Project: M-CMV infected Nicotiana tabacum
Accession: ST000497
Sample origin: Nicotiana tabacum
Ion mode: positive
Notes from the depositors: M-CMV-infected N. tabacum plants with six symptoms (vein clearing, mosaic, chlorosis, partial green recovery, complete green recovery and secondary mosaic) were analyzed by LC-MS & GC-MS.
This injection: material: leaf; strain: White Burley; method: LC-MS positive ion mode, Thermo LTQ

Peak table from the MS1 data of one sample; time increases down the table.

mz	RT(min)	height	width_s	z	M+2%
374.3	4.46	3.9e4	2	-	-
407.4	4.46	2.8e4	3	-	-
885.5	4.46	2.7e4	2	1	-
222.1	4.46	2.2e4	2	-	-
226.2	4.46	2.1e4	2	-	-
386.4	4.46	1.8e4	9	-	-
379.4	4.46	1.8e4	3	-	-
540.3	4.46	1.2e4	3	-	-
485.7	4.46	1.2e4	4	-	-
489.5	4.46	1.1e4	7	-	-
475.6	4.46	1.1e4	6	-	-
346.2	4.47	2.3e4	2	-	-
880.0	4.47	2.2e4	4	-	-
297.2	4.47	2.0e4	2	-	-
347.2	4.47	1.8e4	3	-	-
589.7	4.47	1.2e4	4	-	-
249.1	4.47	1.1e4	4	-	-
954.6	4.48	6.3e4	2	1	27
433.4	4.48	3.4e4	2	-	-
411.1	4.48	2.0e4	3	-	-
389.4	4.48	1.6e4	5	-	-
362.3	4.48	1.6e4	3	-	-
449.4	4.48	1.2e4	7	-	-
328.3	4.48	1.2e4	7	-	-
368.3	4.49	2.5e4	3	-	-
310.3	4.50	4.5e4	3	-	-
598.3	4.50	2.5e4	3	1	-
307.3	4.50	1.9e4	3	-	-
637.5	4.50	1.8e4	2	-	-
638.5	4.50	1.3e4	3	-	-
438.4	4.50	1.2e4	9	-	-
291.2	4.50	5.5e4	2	-	-
323.2	4.50	1.7e4	2	-	-
598.5	4.50	1.6e4	4	-	-
365.4	4.50	1.4e4	11	-	-
443.4	4.50	1.1e4	5	-	-
347.3	4.51	5.6e4	3	-	-
363.4	4.51	5.1e4	2	-	-
325.3	4.51	5.0e4	2	-	-
305.2	4.51	4.7e4	3	-	-
422.3	4.51	3.5e4	5	-	-
348.3	4.51	2.7e4	2	-	-
364.4	4.51	2.2e4	2	-	-
385.3	4.51	1.3e4	7	-	-
314.4	4.51	1.2e4	5	-	-
253.2	4.51	1.1e4	10	-	-
308.3	4.52	1.1e4	8	-	-
524.4	4.53	2.3e4	2	-	-
342.3	4.53	2.2e4	3	-	-
546.5	4.53	1.3e4	3	-	-
399.4	4.53	4.8e4	2	-	-
220.1	4.53	1.6e4	4	-	-
525.4	4.53	1.4e4	3	-	-
545.5	4.53	1.2e4	4	-	-
117.1	4.53	1.1e4	61	-	-
212.1	4.54	4.4e4	2	-	-
523.4	4.54	2.7e4	5	-	-
427.4	4.54	2.4e4	2	-	-
315.3	4.54	2.4e4	6	-	-
86.3	4.54	2.2e4	6	-	-
370.4	4.54	2.2e4	5	-	-
419.5	4.54	1.9e4	2	-	-
393.4	4.54	1.7e4	3	-	-
179.3	4.54	1.6e4	14	-	-
398.4	4.54	1.5e4	6	-	-
522.3	4.54	1.3e4	3	-	-
467.4	4.54	1.2e4	5	-	-
867.2	4.54	1.2e4	3	-	-
728.6	4.54	1.1e4	2	-	-
539.3	4.54	1.1e4	7	-	-
425.3	4.55	5.8e4	2	1	-
252.2	4.55	2.4e4	2	-	-
402.4	4.55	2.3e4	2	-	-
349.3	4.55	1.9e4	5	-	-
413.4	4.55	1.8e4	3	-	-
350.5	4.55	1.4e4	3	-	-
466.3	4.55	1.2e4	7	-	-
379.4	4.55	3.0e4	3	-	-
332.2	4.55	2.0e4	3	-	-
296.2	4.55	1.8e4	3	-	-
333.3	4.55	1.8e4	2	-	-
579.3	4.55	1.6e4	3	1	-
575.4	4.55	1.3e4	4	-	-
260.2	4.56	1.2e4	4	-	-
552.4	4.56	1.1e4	16	-	-
408.3	4.57	1.8e4	5	-	-
498.4	4.57	1.3e4	2	-	-
544.4	4.57	1.1e4	5	-	-
839.1	4.57	1.7e4	3	-	-
377.3	4.58	2.0e4	3	-	-
290.4	4.58	1.3e4	2	-	-
214.2	4.59	3.3e4	2	-	-
312.3	4.59	1.9e4	2	-	-
289.2	4.59	1.5e4	4	-	-
236.2	4.59	1.4e4	2	-	-
272.2	4.60	1.9e4	3	-	-
541.4	4.60	1.1e4	12	-	-
288.1	4.60	4.1e4	3	-	-
827.6	4.60	3.6e4	2	1	-
462.4	4.60	1.9e4	6	1	-
